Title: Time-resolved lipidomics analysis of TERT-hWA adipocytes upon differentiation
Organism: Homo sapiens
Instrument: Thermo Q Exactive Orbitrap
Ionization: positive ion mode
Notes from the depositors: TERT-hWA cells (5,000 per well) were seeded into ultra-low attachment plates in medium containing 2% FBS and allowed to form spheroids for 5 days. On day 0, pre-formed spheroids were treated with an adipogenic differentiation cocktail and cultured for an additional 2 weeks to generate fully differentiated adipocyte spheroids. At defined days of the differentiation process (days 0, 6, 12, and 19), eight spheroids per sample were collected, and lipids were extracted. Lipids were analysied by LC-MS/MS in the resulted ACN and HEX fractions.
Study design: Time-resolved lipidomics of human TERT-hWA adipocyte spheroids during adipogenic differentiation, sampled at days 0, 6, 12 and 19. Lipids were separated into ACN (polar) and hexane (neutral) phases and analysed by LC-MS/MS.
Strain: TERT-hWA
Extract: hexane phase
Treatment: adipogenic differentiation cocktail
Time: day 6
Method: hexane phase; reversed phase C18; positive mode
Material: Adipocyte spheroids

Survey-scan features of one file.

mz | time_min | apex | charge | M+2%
488.3954 | 6.92 | 1.5e5 | 1 | 85
516.4268 | 6.92 | 1.4e5 | 1 | -
620.3958 | 6.92 | 9.3e4 | - | -
513.3226 | 6.92 | 5.0e4 | - | -
464.4316 | 6.97 | 8.7e4 | - | -
445.3319 | 7.01 | 1.2e5 | 1 | -
524.4112 | 7.01 | 9.0e4 | - | -
640.1957 | 7.01 | 8.1e4 | - | -
436.8712 | 7.01 | 7.9e4 | - | -
291.8718 | 7.01 | 3.5e4 | - | -
580.2287 | 7.05 | 1.0e5 | 1 | -
804.2645 | 7.05 | 9.9e4 | - | -
467.3141 | 7.05 | 9.4e4 | 1 | -
1166.7474 | 7.05 | 5.8e4 | - | -
427.8472 | 7.05 | 5.2e4 | - | -
448.4004 | 7.05 | 4.7e4 | - | -
371.1014 | 7.05 | 3.4e4 | - | -
302.2329 | 7.05 | 2.7e4 | - | -
687.4154 | 7.10 | 1.6e5 | - | -
251.1279 | 7.10 | 3.7e4 | - | -
373.0699 | 7.10 | 3.6e4 | - | -
318.1913 | 7.10 | 3.5e4 | - | -
362.8533 | 7.10 | 2.6e4 | - | -
1159.6855 | 7.14 | 1.5e5 | 1 | -
420.4054 | 7.14 | 1.3e5 | - | -
1138.7572 | 7.14 | 1.0e5 | - | -
564.3671 | 7.14 | 6.5e4 | - | -
373.1398 | 7.14 | 5.0e4 | - | -
288.2173 | 7.14 | 4.2e4 | - | -
281.1733 | 7.14 | 3.9e4 | - | -
499.9052 | 7.14 | 3.2e4 | - | -
759.5024 | 7.14 | 2.9e4 | - | -
257.0997 | 7.14 | 2.5e4 | - | -
432.3266 | 7.19 | 2.4e5 | - | -
358.8543 | 7.23 | 9.0e4 | - | -
901.6526 | 7.23 | 5.2e4 | 1 | -
608.4151 | 7.23 | 4.3e4 | - | -
492.4539 | 7.23 | 3.4e4 | - | -
910.7141 | 7.27 | 6.9e4 | 1 | -
334.8372 | 7.27 | 6.2e4 | - | -
